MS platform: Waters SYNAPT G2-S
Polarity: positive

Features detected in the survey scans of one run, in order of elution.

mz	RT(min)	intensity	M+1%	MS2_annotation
367.136	2.66	5.8e3	-
235.131	2.66	4.1e3	-
107.086	2.66	4.0e3	-
121.102	2.66	3.3e3	-
131.086	2.66	3.1e3	-
374.085	2.74	4.8e4	-
211.145	2.74	4.6e4	-
241.105	2.74	3.6e4	-
288.085	2.74	2.5e4	-
389.123	2.74	1.7e4	-
369.152	2.74	8.5e3	-
213.092	2.74	8.4e3	-
207.064	2.74	4.0e3	-
266.103	2.74	3.9e3	-
373.147	2.74	2.6e3	-
229.086	2.80	8.4e3	-
259.097	2.80	7.9e3	-
297.145	2.80	3.4e3	-
238.108	2.80	3.4e3	-
423.163	2.80	3.0e3	-
260.092	2.80	3.0e3	-
387.126	2.80	2.9e3	-
199.022	2.88	3.6e4	-
235.170	2.88	2.0e4	16
451.194	2.88	9.9e3	23
206.080	2.88	9.8e3	-
109.066	2.88	8.0e3	-
177.128	2.88	7.3e3	-
176.071	2.88	5.4e3	-
193.086	2.88	4.2e3	-
151.076	2.88	3.7e3	-
253.180	2.88	3.4e3	-
148.077	2.88	3.1e3	-
121.066	2.88	2.5e3	-
265.105	2.94	7.7e3	-
328.212	2.94	6.7e3	-
167.071	2.94	5.2e3	-
249.111	2.94	4.7e3	-
249.075	2.94	4.3e3	-
307.116	2.94	4.0e3	-
329.214	2.94	2.9e3	-
309.131	2.94	2.7e3	-
421.147	2.94	2.6e3	-
344.207	3.00	3.1e4	20
371.075	3.00	2.5e4	-
221.079	3.00	9.8e3	-
349.092	3.00	7.6e3	-
429.212	3.00	6.3e3	-
183.100	3.00	3.9e3	-
274.107	3.00	2.8e3	-
399.126	3.08	2.0e4	-
279.132	3.08	1.7e4	-
257.150	3.08	1.4e4	-
223.095	3.08	1.0e4	-
230.078	3.08	8.6e3	-
359.131	3.08	5.1e3	-
407.095	3.08	4.5e3	-
296.149	3.08	3.6e3	-
311.147	3.08	3.2e3	-
316.212	3.14	1.2e4	-
451.194	3.14	9.5e3	-
209.080	3.14	6.5e3	-
239.090	3.14	5.5e3	-
123.081	3.14	5.3e3	-
367.137	3.14	4.6e3	-
217.159	3.14	3.9e3	-
211.131	3.14	3.8e3	-
231.062	3.14	2.5e3	-
241.105	3.22	8.6e3	-
381.116	3.22	4.4e3	-
291.132	3.22	4.3e3	-
689.307	3.22	3.3e3	-
191.107	3.22	2.8e3	-
191.071	3.27	8.5e4	-	C11H11O3+
163.076	3.27	7.9e3	-
209.116	3.27	3.8e3	-
463.157	3.35	1.3e4	-
387.162	3.35	6.9e3	-
247.133	3.35	5.6e3	-
229.122	3.35	5.2e3	-
369.152	3.35	3.9e3	-
287.126	3.35	3.5e3	-
309.131	3.35	2.7e3	-
201.128	3.35	2.6e3	-
427.157	3.35	2.6e3	-
345.152	3.41	4.2e4	14
272.186	3.41	2.3e4	-
330.228	3.41	1.5e4	21
284.186	3.47	3.1e4	6
698.307	3.47	5.0e3	-
221.079	3.55	2.0e4	-
183.081	3.55	1.6e4	-
181.087	3.55	1.3e4	-
135.045	3.55	1.1e4	12
135.081	3.55	7.6e3	-
229.086	3.55	5.6e3	-
698.106	3.55	5.4e3	-
697.905	3.55	4.5e3	-
346.223	3.61	9.1e3	-
411.199	3.61	4.1e3	-
305.185	3.61	2.5e3	-
281.148	3.69	2.1e4	-
332.243	3.69	9.0e3	-
337.090	3.69	7.5e3	-
130.051	3.69	4.5e3	-
129.067	3.69	2.8e3	-
115.055	3.74	5.3e3	-
471.220	3.74	5.2e3	22
391.100	3.74	4.4e3	-
332.096	3.74	3.4e3	-
213.092	3.74	3.1e3	-
301.073	3.74	2.6e3	-
483.147	3.82	1.9e4	20
302.197	3.82	1.2e4	-
344.243	3.82	1.2e4	-
130.066	3.82	1.1e4	-
267.122	3.82	1.1e4	-
359.131	3.82	4.0e3	-
349.090	3.82	3.8e3	-
421.146	3.82	3.1e3	-
307.116	3.82	2.9e3	-
207.101	3.88	3.7e3	-
477.137	3.88	2.6e3	-
383.131	3.94	4.1e4	16
259.097	3.94	1.9e4	-
118.066	3.94	6.5e3	-
387.162	3.94	3.7e3	-
113.987	3.94	3.0e3	-
425.144	4.02	4.3e3	-
185.115	4.02	4.1e3	-
425.178	4.08	5.3e3	-
199.181	4.08	2.9e3	-
265.105	4.21	7.0e3	14
509.162	4.29	1.3e4	-
197.081	4.29	1.1e4	-
213.092	4.29	9.8e3	15	C14H13O2+
161.060	4.29	4.9e3	-
197.130	4.29	4.3e3	-
287.201	4.35	6.0e3	-
229.087	4.41	5.6e3	-
221.079	4.41	3.3e3	-
271.166	4.49	1.9e5	-
130.051	4.49	3.7e4	-
328.212	4.49	2.6e4	19
519.220	4.49	1.9e4	-
147.077	4.49	1.8e4	-
130.066	4.49	1.5e4	-
125.097	4.49	1.3e4	-
257.191	4.49	1.2e4	-
303.196	4.49	1.2e4	-
285.185	4.49	1.0e4	-
280.087	4.49	5.0e3	-
267.120	4.49	3.9e3	-
369.152	4.55	1.3e6	15	C16H26NaO8+
293.147	4.55	5.4e5	12
311.149	4.55	1.2e5	-
385.124	4.55	4.2e4	-
429.173	4.55	3.3e4	-
265.144	4.55	3.3e4	14
135.118	4.55	3.2e4	-
107.086	4.55	2.2e4	-
193.121	4.55	2.0e4	-
153.128	4.55	1.8e4	-
247.133	4.55	1.6e4	-
391.134	4.55	1.4e4	17
184.057	4.55	1.4e4	-
275.128	4.55	1.2e4	-
329.160	4.55	8.1e3	-
231.138	4.55	5.8e3	-
431.123	4.55	5.7e3	-
118.066	4.55	5.3e3	-
105.071	4.55	4.3e3	-
219.138	4.55	4.2e3	-
401.086	4.55	4.2e3	-
445.145	4.55	4.0e3	-
281.078	4.55	3.9e3	-
172.977	4.55	3.8e3	-
123.081	4.55	3.7e3	-
199.076	4.55	3.2e3	-
163.113	4.55	3.2e3	-
141.019	4.55	3.1e3	-
149.133	4.55	3.1e3	-
223.133	4.55	3.0e3	-
201.127	4.55	2.8e3	-
263.068	4.55	2.8e3	-
202.068	4.55	2.8e3	-
143.086	4.55	2.7e3	-
193.565	4.55	2.7e3	-
159.117	4.55	2.6e3	-
199.022	4.55	2.5e3	-
269.136	4.63	5.5e3	-
223.073	4.68	2.6e3	-
285.185	4.76	9.9e3	-
293.137	4.76	4.3e3	-
330.228	4.76	4.3e3	-
369.153	4.82	2.3e5	15
311.149	4.82	1.7e4	-	C16H23O6+
193.063	4.82	1.5e4	-
391.135	4.82	1.2e4	-
385.124	4.82	1.1e4	-
